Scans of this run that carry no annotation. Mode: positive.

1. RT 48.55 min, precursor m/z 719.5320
strong (>30%): 184.1196 701.7253
medium (5-30%): 660.7996 549.7924 659.7170 312.3527 661.7920 578.7283 700.8590 408.4653

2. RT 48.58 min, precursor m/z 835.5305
strong (>30%): 704.7626
medium (5-30%): 817.7631 650.8690 741.8739 819.0325 723.8363 357.3964 483.5027 750.8010 776.9114

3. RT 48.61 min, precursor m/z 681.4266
strong (>30%): 513.2399 569.3023 184.0732 537.2758
medium (5-30%): 186.0776 591.3594 185.0768 535.2972 625.3638 481.2132

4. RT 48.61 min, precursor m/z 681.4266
strong (>30%): 625.5835
medium (5-30%): 569.5375 647.6774
weak (<5%): 184.1606 591.6512 626.7107 185.1757 186.1802

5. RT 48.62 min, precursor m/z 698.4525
strong (>30%): 681.7004
medium (5-30%): 362.3888 680.9116 638.6254 639.7783 388.4268
weak (<5%): 668.4819 385.6790 682.6255 603.3041

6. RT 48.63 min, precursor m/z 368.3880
strong (>30%): 292.3653 311.1632 327.2846
medium (5-30%): 141.0489 163.2098 323.3545 256.2454

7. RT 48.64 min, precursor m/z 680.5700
strong (>30%): 184.0732 185.0768
medium (5-30%): 186.0774
weak (<5%): 187.0807 124.9998

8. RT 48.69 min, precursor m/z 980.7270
strong (>30%): 283.2632 255.2317 227.2004
medium (5-30%): 309.2788
weak (<5%): 111.0441 99.0441 133.0859 155.0703 137.0596 95.0856

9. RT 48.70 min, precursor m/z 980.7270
strong (>30%): 283.2944 255.2767 227.2194
medium (5-30%): 963.9392 309.3232 963.1814
weak (<5%): 284.1610 515.5787 487.5172 543.5482

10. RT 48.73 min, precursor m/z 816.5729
strong (>30%): 631.7590 798.7566
medium (5-30%): 184.1328 799.7505 550.6592 784.7499 655.6295 758.8438 390.4154 704.7946

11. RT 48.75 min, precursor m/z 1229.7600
strong (>30%): 819.4261 1212.4840 910.5062 1007.9126 872.9766 1139.5500 672.7161 627.1213 1167.9550 1219.6741

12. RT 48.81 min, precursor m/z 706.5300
strong (>30%): 184.1464
medium (5-30%): 185.1476 549.6807
weak (<5%): 186.1570

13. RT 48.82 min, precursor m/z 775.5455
strong (>30%): 184.0731
medium (5-30%): 185.0773 339.2910
weak (<5%): 271.0739 649.0168 715.4514 319.2231 717.2589 675.7916 94.0476

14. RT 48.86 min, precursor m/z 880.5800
strong (>30%): 227.2001
medium (5-30%): 228.2035 199.1688 255.2313 133.0860 95.0855
weak (<5%): 256.2372 283.2603 171.1366 730.7153

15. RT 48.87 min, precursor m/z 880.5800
strong (>30%): 227.2670
medium (5-30%): 228.2354 863.1432 255.3024 575.7744 822.7983 819.3680 556.6976
weak (<5%): 864.1538 625.7302

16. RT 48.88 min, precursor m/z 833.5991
strong (>30%): 495.4978 815.8130
medium (5-30%): 674.7017 356.2808 648.8831 731.8060 548.8174 281.1420 675.6776 816.7866

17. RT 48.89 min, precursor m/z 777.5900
strong (>30%): 184.1246 759.7511 718.6539
medium (5-30%): 185.0997 719.8290 350.4293 340.3875 760.7897 522.5929 636.7594

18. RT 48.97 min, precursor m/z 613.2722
strong (>30%): 596.2875 239.2523
medium (5-30%): 340.0296 595.0983
weak (<5%): 358.1504 597.0602 594.0402 356.1807 357.2030 221.2645

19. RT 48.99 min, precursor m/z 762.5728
strong (>30%): 184.0731
medium (5-30%): 185.0769 577.5105 186.0773
weak (<5%): 265.2421 285.0226 95.0848 679.1451 617.4112 575.2484

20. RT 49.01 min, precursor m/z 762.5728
strong (>30%): 577.7401 704.8306
medium (5-30%): 576.7429 184.1416 575.7773 744.9408 621.8231
weak (<5%): 184.9987 580.3567 703.8901

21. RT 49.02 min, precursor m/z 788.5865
strong (>30%): 603.7357
medium (5-30%): 730.8453 184.1369 602.7604 601.7234
weak (<5%): 770.8701 604.9240 647.7780 185.1806 729.6948

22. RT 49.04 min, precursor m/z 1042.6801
strong (>30%): 1024.9984 951.7903
medium (5-30%): 538.8079 1024.3635 536.7806 537.9039 556.8364 880.8569
weak (<5%): 862.9976 849.9230

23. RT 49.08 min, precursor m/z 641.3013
strong (>30%): 585.5521 623.7565 596.5872 622.8267
medium (5-30%): 542.4818 524.7737 624.6342 517.7519 529.6983 581.2595

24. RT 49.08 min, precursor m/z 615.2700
strong (>30%): 598.4242 597.8063
medium (5-30%): 342.1432 240.2633 596.5916
weak (<5%): 415.4701 341.2157 340.2436 541.6376 599.2789

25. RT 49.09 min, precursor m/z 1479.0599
strong (>30%): 1182.8750 1338.6743 705.7076 704.8162 1334.8448 1450.5868 726.9099 1014.3184 775.0416 1420.9281

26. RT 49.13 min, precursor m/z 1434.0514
strong (>30%): 730.7399 704.7141
medium (5-30%): 744.7556 718.7464 913.8872
weak (<5%): 887.9149 1375.3212 731.4074 705.7025 789.8596

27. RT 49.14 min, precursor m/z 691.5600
strong (>30%): 184.1217
medium (5-30%): 185.1104 673.7687 186.1062
weak (<5%): 672.7996

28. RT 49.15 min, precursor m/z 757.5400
strong (>30%): 184.0732
medium (5-30%): 185.0768 186.0774 155.0103 339.2894
weak (<5%): 124.9998 95.0855 98.9844 106.9148 199.1333

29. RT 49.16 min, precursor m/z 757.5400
strong (>30%): 739.8063
medium (5-30%): 419.4848 184.1269 683.8047 698.7898 600.8467 461.6938 665.7919 185.1575 503.2910

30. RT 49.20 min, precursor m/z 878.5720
strong (>30%): 860.9265 869.4171
medium (5-30%): 603.5776 843.1187 618.8708 861.8707 832.7792 716.6954 738.0597 815.6113

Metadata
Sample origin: Homo sapiens
MS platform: LTQ Orbitrap Velos
Method: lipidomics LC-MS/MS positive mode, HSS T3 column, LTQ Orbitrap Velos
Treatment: mock infection
Time: 0 h
Material: primary human airway epithelial cells
Data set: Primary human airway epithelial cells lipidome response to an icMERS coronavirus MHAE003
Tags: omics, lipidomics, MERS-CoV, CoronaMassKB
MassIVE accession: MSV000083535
